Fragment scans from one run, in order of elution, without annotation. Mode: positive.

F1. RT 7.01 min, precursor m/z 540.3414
mz,intensity
103.079,2
117.098,1
131.074,7
132.104,1
172.078,1
181.084,1
201.103,1
230.120,2
242.289,1
259.141,1
371.237,1
504.330,20
504.832,14
505.335,5
505.827,2
511.345,2
538.374,1
540.340,100

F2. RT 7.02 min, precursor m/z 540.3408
mz,intensity
103.046,1
103.079,2
117.097,1
121.106,1
131.074,5
175.111,1
175.140,2
181.085,2
201.100,2
242.290,1
259.141,1
385.221,1
504.331,18
504.832,16
505.336,5
505.829,1
511.839,1
540.341,100

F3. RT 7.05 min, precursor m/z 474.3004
mz,intensity
109.104,2
131.075,4
139.026,2
145.105,2
159.121,2
165.095,5
173.089,2
181.085,2
194.112,2
201.100,5
230.123,3
259.141,3
307.151,2
438.291,31
438.794,21
439.292,7
451.277,2
474.300,100

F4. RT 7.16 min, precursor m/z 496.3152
mz,intensity
98.989,2
116.077,2
117.061,1
131.073,2
155.015,2
184.076,2
191.111,1
313.198,2
331.175,2
389.214,3
460.288,1
460.803,1
467.315,4
467.807,2
468.318,2
493.291,2
494.341,2
496.313,100

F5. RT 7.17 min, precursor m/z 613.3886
mz,intensity
89.065,1
103.079,2
117.085,1
131.074,11
142.946,2
189.116,2
201.096,2
230.120,3
288.161,3
327.175,1
501.303,1
577.377,26
577.880,19
578.378,9
578.884,2
609.382,1
610.370,2
613.387,100

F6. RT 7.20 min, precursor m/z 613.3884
mz,intensity
103.080,2
109.106,1
117.095,2
131.074,10
132.077,1
133.089,1
175.140,1
201.103,1
230.121,2
327.177,1
441.336,1
577.376,28
577.880,18
578.383,6
578.878,2
610.352,1
611.422,1
613.388,100

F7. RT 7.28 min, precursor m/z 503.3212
mz,intensity
103.078,2
131.074,4
135.121,1
201.101,1
230.123,2
259.143,2
331.210,2
433.265,2
438.292,2
447.313,1
451.276,4
467.312,38
467.812,23
468.317,9
468.812,3
500.387,3
501.350,6
503.323,100

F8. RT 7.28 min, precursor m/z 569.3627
mz,intensity
117.094,2
131.074,2
142.942,1
165.096,1
175.136,2
233.176,1
242.290,1
303.143,1
313.203,1
331.212,1
419.235,1
477.266,1
533.354,5
533.852,3
534.359,2
540.362,1
540.857,2
569.361,100

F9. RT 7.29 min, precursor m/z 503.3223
mz,intensity
131.075,5
201.097,2
230.117,2
259.141,2
389.251,2
403.233,2
433.266,2
443.260,1
451.278,3
461.277,2
467.311,44
467.813,29
468.314,8
468.819,2
500.379,2
501.351,4
501.395,2
503.322,100

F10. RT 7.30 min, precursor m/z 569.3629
mz,intensity
87.046,1
117.095,2
131.074,2
142.942,1
157.124,1
165.096,1
175.136,2
233.180,1
303.143,1
361.186,2
419.227,1
533.351,3
533.846,3
534.353,1
535.314,1
540.361,2
540.860,2
569.361,100

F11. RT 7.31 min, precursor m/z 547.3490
mz,intensity
99.084,1
103.042,2
117.095,1
236.076,1
313.204,1
317.161,1
375.197,2
433.246,1
487.285,1
491.296,1
511.334,4
511.842,3
512.336,1
518.346,3
518.852,3
523.332,1
545.363,1
547.348,100

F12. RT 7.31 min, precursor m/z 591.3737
mz,intensity
117.096,2
131.074,2
151.080,4
175.137,3
189.114,1
217.086,1
347.167,1
389.256,1
480.358,1
521.300,1
555.359,5
555.863,2
556.365,2
562.382,2
562.871,2
563.374,2
589.355,2
591.376,100

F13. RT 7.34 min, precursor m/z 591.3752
mz,intensity
95.088,2
117.098,2
131.074,3
151.080,4
175.137,2
343.168,2
347.172,2
405.217,2
465.243,1
521.303,2
555.361,7
555.862,4
556.365,2
562.366,3
562.874,2
579.343,2
589.364,2
591.375,100

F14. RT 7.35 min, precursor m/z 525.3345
mz,intensity
104.111,6
116.075,1
117.094,2
125.003,1
131.075,2
184.076,18
185.081,2
341.305,3
342.308,1
389.227,2
447.256,1
489.323,5
489.823,3
496.330,3
496.836,3
505.293,2
506.356,2
525.334,100

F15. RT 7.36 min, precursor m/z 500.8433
mz,intensity
131.076,16
147.122,4
201.097,6
447.296,4
467.313,100
467.811,56
468.316,16
468.815,4
498.325,6
498.361,11
499.337,15

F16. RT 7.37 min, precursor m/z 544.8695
mz,intensity
131.074,32
175.134,31
375.197,43
433.248,41
487.281,39
491.279,68
511.338,100
511.843,40
518.343,82
523.336,36
529.375,29
543.314,38

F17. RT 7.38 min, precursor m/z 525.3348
mz,intensity
104.111,2
117.057,1
117.092,2
125.006,1
131.073,1
175.139,1
184.076,12
185.080,1
341.305,2
389.214,2
447.259,2
455.334,2
489.831,1
490.323,1
496.333,3
496.833,4
505.302,1
525.335,100

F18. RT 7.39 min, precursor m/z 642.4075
mz,intensity
103.079,2
117.096,3
131.074,17
165.095,15
230.119,3
279.237,2
321.246,3
343.224,2
346.275,5
469.366,17
470.367,4
606.397,19
606.897,18
607.401,8
607.910,2
639.355,2
639.393,2
642.408,100

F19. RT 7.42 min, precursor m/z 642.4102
mz,intensity
117.096,2
131.075,11
165.095,13
175.137,2
199.024,2
259.142,2
279.229,2
339.224,2
343.225,2
346.275,4
429.373,3
469.367,25
470.371,7
606.399,19
606.898,10
607.403,6
639.398,2
642.409,100

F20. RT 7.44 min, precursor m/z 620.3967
mz,intensity
103.078,2
117.096,2
131.075,11
175.136,1
201.106,1
259.140,2
288.165,2
321.242,2
327.185,2
353.204,3
371.208,3
584.385,23
584.886,13
585.387,7
591.903,2
617.364,1
617.410,2
620.395,100

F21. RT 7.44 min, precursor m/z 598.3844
mz,intensity
81.076,1
103.080,2
117.094,2
131.074,9
189.118,1
194.111,1
259.138,1
261.229,1
279.233,2
299.263,1
385.219,1
403.231,1
562.373,17
562.874,12
563.376,6
595.283,1
595.358,1
598.383,100

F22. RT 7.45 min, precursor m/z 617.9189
mz,intensity
99.083,9
103.080,15
115.079,9
117.095,20
118.098,7
131.075,48
175.137,21
189.115,7
233.177,9
321.241,12
403.235,11
584.389,100
584.888,57
585.381,8
591.394,11
614.414,11
615.387,13
616.366,12

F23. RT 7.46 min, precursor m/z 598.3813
mz,intensity
87.048,1
103.079,1
117.094,4
131.075,7
175.137,3
189.118,1
279.237,2
327.175,1
419.227,1
562.371,14
562.874,10
563.375,4
563.875,2
569.378,2
569.882,1
594.846,1
595.363,1
598.382,100

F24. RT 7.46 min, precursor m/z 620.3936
mz,intensity
117.094,2
131.074,4
157.127,1
165.094,1
175.137,2
233.179,1
255.161,1
259.139,1
353.199,3
371.218,1
584.383,11
584.882,6
585.387,2
585.886,1
591.892,1
592.399,1
617.393,1
620.394,100

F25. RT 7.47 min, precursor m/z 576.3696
mz,intensity
103.076,1
117.095,4
131.072,3
157.125,1
175.139,2
201.102,1
419.254,1
491.276,1
540.357,14
540.862,9
541.364,4
548.362,1
573.357,2
576.368,100

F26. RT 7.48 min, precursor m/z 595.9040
mz,intensity
87.048,11
103.078,15
117.094,43
131.074,93
151.082,11
175.138,21
186.128,11
233.180,12
331.214,11
361.181,18
462.264,15
562.374,100
562.873,55
563.377,31
569.383,11
569.884,20
592.892,16
594.352,15

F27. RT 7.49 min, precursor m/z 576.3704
mz,intensity
103.042,1
117.096,4
131.075,2
157.127,2
175.137,2
189.116,1
317.165,2
375.203,1
433.247,1
540.360,10
540.863,5
541.362,3
545.373,1
547.366,2
547.880,1
548.372,1
573.348,1
576.369,100

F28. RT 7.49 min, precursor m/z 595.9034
mz,intensity
99.084,23
103.043,42
117.095,100
131.074,43
157.125,27
175.138,71
233.178,41
291.215,23
361.188,33
419.231,29
477.271,46
562.369,95
562.871,47
569.375,69
569.882,36
592.387,32
593.358,34
594.354,37

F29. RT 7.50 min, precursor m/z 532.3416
mz,intensity
117.095,2
131.074,4
175.137,2
201.099,2
389.251,2
403.235,2
447.291,3
496.332,43
496.835,29
497.334,12
497.835,2
505.324,1
529.355,1
530.346,1
532.342,100

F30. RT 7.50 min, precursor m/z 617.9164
mz,intensity
103.043,44
117.096,100
131.074,63
175.137,37
186.126,28
233.177,27
389.254,30
463.252,24
521.287,29
584.390,86
584.889,52
585.385,23
591.389,50
614.406,48
614.903,23
615.387,23
615.421,25
616.341,26

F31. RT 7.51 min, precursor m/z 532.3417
mz,intensity
103.080,2
117.095,1
131.075,8
175.139,2
181.089,2
201.100,2
230.118,2
313.206,1
327.180,2
389.252,1
403.230,3
429.282,1
467.306,1
496.332,52
496.834,30
497.333,10
497.833,3
532.342,100

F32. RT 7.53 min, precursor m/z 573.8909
mz,intensity
99.085,31
103.044,62
117.095,100
131.074,46
175.136,41
233.180,37
276.065,41
294.113,33
317.161,37
375.202,55
433.244,63
491.285,33
540.357,76
540.860,35
547.367,75
547.871,46
549.330,53
572.339,76

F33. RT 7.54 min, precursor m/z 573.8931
mz,intensity
87.049,35
99.084,62
103.044,44
117.095,88
131.074,41
175.138,65
233.176,28
317.161,39
375.200,56
389.250,32
433.243,50
491.285,47
540.359,100
540.857,63
547.367,85
547.872,31
549.325,52
572.340,33

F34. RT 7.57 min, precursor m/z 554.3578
mz,intensity
81.037,1
87.048,3
99.087,2
117.096,2
131.076,2
175.136,3
313.201,1
389.215,2
389.259,1
505.302,2
506.307,2
518.344,3
518.851,3
525.348,4
525.859,4
554.356,100

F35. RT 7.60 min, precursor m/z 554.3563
mz,intensity
117.094,2
131.075,1
233.182,1
331.172,2
331.215,1
371.211,1
371.250,1
389.215,3
429.288,1
447.258,2
448.257,1
505.307,2
518.346,2
518.841,1
525.356,5
525.858,2
526.362,1
554.356,100

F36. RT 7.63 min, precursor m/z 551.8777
mz,intensity
115.082,21
117.093,58
131.072,22
157.125,21
175.135,37
313.202,18
331.174,24
331.213,17
389.221,42
447.257,46
448.263,18
505.301,39
518.339,28
518.839,17
525.354,100
525.853,79

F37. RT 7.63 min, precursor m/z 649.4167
mz,intensity
81.038,2
103.080,2
117.055,2
117.095,3
131.075,19
132.079,4
189.117,2
247.159,2
259.143,2
443.267,1
613.404,23
613.904,12
614.407,7
614.910,2
623.394,2
646.414,3
647.455,3
649.416,100

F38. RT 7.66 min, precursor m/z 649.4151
mz,intensity
81.037,2
103.078,2
117.095,5
131.074,8
157.122,2
175.135,3
189.115,1
291.216,1
405.211,2
447.297,1
521.296,1
613.407,7
613.906,9
614.411,4
620.416,3
645.875,1
647.434,4
649.416,100

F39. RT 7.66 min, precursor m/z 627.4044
mz,intensity
108.092,2
115.078,2
117.096,7
131.075,8
175.137,3
189.116,1
361.186,1
443.255,1
477.269,2
535.298,1
567.378,1
591.393,13
591.894,8
592.395,4
598.902,1
623.867,1
627.402,100

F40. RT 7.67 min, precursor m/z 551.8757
mz,intensity
87.049,23
117.095,21
175.139,32
331.171,25
447.254,42
505.297,30
518.346,33
518.849,30
525.349,100
525.853,49
550.321,32

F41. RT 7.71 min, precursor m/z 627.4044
mz,intensity
103.042,1
117.095,3
131.075,2
175.136,3
233.176,1
313.197,1
331.212,1
343.182,1
361.184,1
389.251,1
419.222,1
535.308,1
591.394,2
591.896,1
593.351,2
598.404,2
598.905,1
627.403,100

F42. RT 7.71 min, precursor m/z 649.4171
mz,intensity
103.043,2
117.095,3
131.075,2
157.107,1
175.138,2
233.179,2
331.214,1
347.168,2
405.217,2
463.254,1
521.300,1
579.338,1
613.407,2
613.908,2
620.413,2
620.927,1
637.381,2
649.417,100

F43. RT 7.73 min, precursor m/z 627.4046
mz,intensity
81.036,1
103.044,1
115.080,1
117.096,3
147.068,1
175.138,2
233.178,1
255.158,1
313.198,1
361.187,2
419.230,2
447.294,1
477.268,1
535.307,1
593.351,2
598.400,1
598.900,1
627.404,100

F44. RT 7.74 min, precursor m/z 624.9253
mz,intensity
103.042,40
117.094,100
131.076,27
157.109,31
175.138,78
313.204,31
331.209,33
361.189,42
389.256,36
419.232,34
477.271,47
535.314,35
591.399,40
593.353,35
598.402,84
598.902,59
621.408,53
622.035,90

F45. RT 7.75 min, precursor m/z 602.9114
mz,intensity
87.049,42
103.042,47
117.096,83
131.075,40
157.127,49
161.085,45
165.095,51
175.135,79
233.179,59
317.160,45
375.197,49
433.241,53
491.284,79
549.330,89
569.374,70
576.387,100
576.889,81
601.362,58

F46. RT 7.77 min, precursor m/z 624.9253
mz,intensity
103.046,25
117.095,61
175.137,61
205.112,25
233.180,41
361.186,39
419.233,28
447.290,24
477.277,24
540.008,24
591.397,48
591.899,35
598.406,37
598.907,39
621.417,54
621.914,29
622.034,100
623.376,33

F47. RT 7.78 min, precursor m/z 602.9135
mz,intensity
87.050,50
99.084,54
103.042,91
115.081,66
117.095,100
131.075,43
165.092,54
175.136,92
313.199,60
375.203,80
433.240,54
491.285,67
549.328,68
569.395,64
569.890,42
576.389,99
576.889,77
599.409,50

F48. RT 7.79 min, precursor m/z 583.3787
mz,intensity
87.049,1
117.095,4
131.077,2
175.138,3
389.213,2
429.281,1
447.262,1
447.291,2
505.301,1
528.012,1
545.363,1
547.369,3
547.871,1
554.375,3
554.877,2
555.373,1
563.339,1
583.376,100

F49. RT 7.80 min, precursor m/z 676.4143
mz,intensity
117.095,2
131.073,5
132.077,1
175.139,3
305.196,1
327.183,1
336.183,1
563.332,2
565.357,2
642.429,7
642.928,6
643.423,2
672.936,3
673.426,2
674.412,4
674.906,2
676.415,100

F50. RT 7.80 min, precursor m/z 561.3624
mz,intensity
87.048,3
117.093,5
131.073,3
157.107,4
403.240,5
525.353,43
525.855,23
526.363,7
526.859,3
558.028,8
558.354,14
558.692,5
559.028,4
559.382,4
561.364,100

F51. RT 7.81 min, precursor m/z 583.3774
mz,intensity
117.059,1
117.095,4
131.074,1
175.137,2
186.128,1
255.157,1
313.198,1
331.178,1
389.219,2
429.275,1
447.257,2
528.009,1
547.368,1
554.371,4
554.877,4
555.378,1
563.342,3
583.376,100

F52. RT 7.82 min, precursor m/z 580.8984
mz,intensity
117.059,34
117.095,46
131.074,21
175.137,44
233.177,36
313.201,27
331.177,21
339.294,20
389.220,37
389.251,21
447.262,20
505.301,31
547.368,25
554.376,100
554.872,35
563.342,34
577.392,22
579.358,20

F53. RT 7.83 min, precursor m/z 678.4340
mz,intensity
117.096,3
131.073,8
247.158,2
563.334,3
642.425,11
642.926,7
643.436,3
676.416,100
678.437,60

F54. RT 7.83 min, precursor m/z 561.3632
mz,intensity
87.048,4
115.080,4
117.095,4
131.073,10
496.354,4
525.349,48
525.857,26
526.355,10
558.024,14
558.361,13
558.700,8
559.020,4
559.323,6
559.381,11
561.363,100

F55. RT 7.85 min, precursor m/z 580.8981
mz,intensity
108.089,17
115.078,17
117.060,21
117.095,86
157.127,19
175.100,19
175.137,28
233.178,30
331.209,19
389.214,46
389.251,26
447.255,34
505.305,39
554.373,100
554.876,43
563.341,30
577.380,28
579.339,17

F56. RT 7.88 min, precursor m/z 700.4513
mz,intensity
99.087,1
117.094,6
131.074,3
157.106,2
175.138,4
186.127,2
215.149,1
233.178,3
313.206,1
389.251,2
391.203,2
449.241,1
507.274,1
565.322,1
623.359,2
664.446,1
681.410,1
700.450,100

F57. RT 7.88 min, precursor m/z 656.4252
mz,intensity
103.042,1
103.078,1
108.090,1
117.093,4
131.074,2
147.069,1
175.139,3
176.140,1
196.136,2
233.177,1
361.179,1
593.352,2
620.414,3
620.915,4
621.418,3
627.425,1
654.428,1
656.424,100

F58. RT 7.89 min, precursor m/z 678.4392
mz,intensity
87.048,2
103.043,2
117.095,4
131.075,2
175.136,4
233.179,1
331.213,1
347.175,1
389.251,2
405.210,2
463.251,1
579.337,2
637.371,2
649.441,1
675.438,2
676.347,1
676.416,32
678.436,100

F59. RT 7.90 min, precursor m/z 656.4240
mz,intensity
87.047,1
103.045,1
115.078,2
117.096,5
131.075,5
157.125,2
175.136,4
233.179,2
419.231,2
593.349,1
620.406,2
620.912,2
621.421,1
627.423,2
627.926,1
651.389,1
652.401,1
656.425,100

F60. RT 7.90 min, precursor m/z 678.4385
mz,intensity
103.042,2
117.096,6
131.074,2
175.136,4
233.178,2
289.134,1
389.250,1
405.211,2
447.301,1
463.253,1
521.300,2
579.337,1
637.380,3
642.426,3
649.442,1
649.930,1
676.418,24
678.436,100

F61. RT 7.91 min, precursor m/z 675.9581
mz,intensity
115.079,33
117.094,100
131.075,30
133.091,46
175.136,74
233.179,44
313.200,44
347.171,33
389.251,32
405.216,72
447.297,35
463.254,49
579.339,35
642.426,36
642.926,30
649.433,77
672.451,83
674.411,33

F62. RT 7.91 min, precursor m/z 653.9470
mz,intensity
115.079,22
117.095,100
131.075,18
157.125,26
175.136,55
186.128,30
233.180,64
361.187,17
419.223,29
477.269,27
535.309,18
593.348,26
594.365,17
620.411,26
627.420,45
650.425,19
651.400,37
652.396,24

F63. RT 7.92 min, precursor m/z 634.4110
mz,intensity
87.049,2
108.089,1
117.097,3
131.073,2
175.136,3
313.199,1
317.163,1
337.238,3
353.237,1
433.241,2
491.287,1
549.325,1
598.394,2
598.907,2
605.918,2
607.363,2
631.388,1
634.411,100

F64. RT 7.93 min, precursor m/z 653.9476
mz,intensity
103.043,35
117.095,100
175.137,75
186.128,44
233.178,59
313.203,30
361.184,32
389.254,40
419.224,31
447.291,27
477.262,33
535.311,37
593.352,39
627.419,41
627.929,32
650.428,30
651.393,53
652.402,28

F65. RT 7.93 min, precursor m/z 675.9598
mz,intensity
87.050,30
103.043,26
117.096,78
131.075,33
175.138,78
186.127,30
233.177,51
331.211,26
347.167,26
405.215,32
463.253,23
487.333,24
521.294,27
579.340,26
637.379,29
649.437,37
672.455,100
672.953,50

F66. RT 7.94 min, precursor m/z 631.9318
mz,intensity
99.084,33
108.091,32
117.094,100
157.125,44
175.137,78
233.178,60
317.160,34
337.237,31
353.232,31
375.206,33
389.255,42
433.245,61
491.281,51
549.327,48
598.404,38
605.404,76
605.911,52
628.414,52

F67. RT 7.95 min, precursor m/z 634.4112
mz,intensity
99.085,1
103.043,2
115.081,1
117.096,2
131.073,1
157.108,1
175.138,2
233.178,1
313.198,1
375.201,2
389.255,1
433.243,1
491.282,1
549.324,2
605.414,2
605.912,2
607.367,1
634.411,100

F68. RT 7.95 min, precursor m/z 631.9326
mz,intensity
87.050,38
103.044,46
117.095,87
131.073,30
157.127,36
175.137,100
233.176,31
313.200,29
317.157,29
375.204,42
433.241,73
491.286,49
549.320,28
598.397,28
605.409,64
605.914,32
607.363,43
628.415,30

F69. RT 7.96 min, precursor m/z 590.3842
mz,intensity
117.095,3
131.074,7
175.133,2
313.202,2
327.178,3
331.210,2
389.254,3
447.290,2
554.373,33
554.875,21
555.379,13
555.882,2
563.386,2
577.366,2
590.382,100

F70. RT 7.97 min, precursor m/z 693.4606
mz,intensity
117.095,3
131.075,3
175.137,4
233.177,2
563.330,3
656.427,4
689.928,5
690.430,100
691.434,48
693.459,33

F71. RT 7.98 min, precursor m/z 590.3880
mz,intensity
115.079,2
117.096,7
131.074,10
175.135,3
313.199,3
389.248,2
447.295,3
532.683,5
533.357,3
554.281,3
554.375,40
554.872,18
555.375,10
555.877,3
563.380,3
587.375,2
588.389,3
590.384,100

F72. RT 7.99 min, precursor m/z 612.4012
mz,intensity
81.075,2
87.051,1
109.106,2
115.081,1
117.095,4
131.075,5
142.942,1
157.107,1
175.137,4
322.108,2
447.266,3
552.028,2
552.369,2
576.394,3
576.887,2
583.396,3
584.389,2
612.398,100

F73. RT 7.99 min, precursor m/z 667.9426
mz,intensity
99.084,40
117.094,54
131.074,92
175.136,55
196.135,55
200.168,42
210.150,56
214.147,39
228.163,73
347.170,39
441.293,40
541.357,48
634.410,100
634.912,82
664.400,61
664.908,52
665.414,60
665.497,47

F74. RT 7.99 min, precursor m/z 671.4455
mz,intensity
117.095,13
131.075,11
133.089,6
175.136,7
196.135,9
210.153,15
211.157,4
214.147,5
228.163,10
233.177,5
314.203,7
389.250,5
634.410,18
634.917,9
635.418,4
667.915,13
668.424,8
671.443,100

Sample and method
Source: Mus musculus
Instrument: impact
Preparation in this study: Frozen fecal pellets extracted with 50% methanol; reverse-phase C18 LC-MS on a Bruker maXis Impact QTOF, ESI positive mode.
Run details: treatment: Trypanosoma cruzi infection (CL+Luc); extract: 50% methanol; health: Chagas disease (infected); time: day 28 post-infection; material: feces; infection phase: post; latitude and longitude as deposited: 32.84 N, 117.26 W; method: LC-MS C18 positive ESI, maXis Impact
Repository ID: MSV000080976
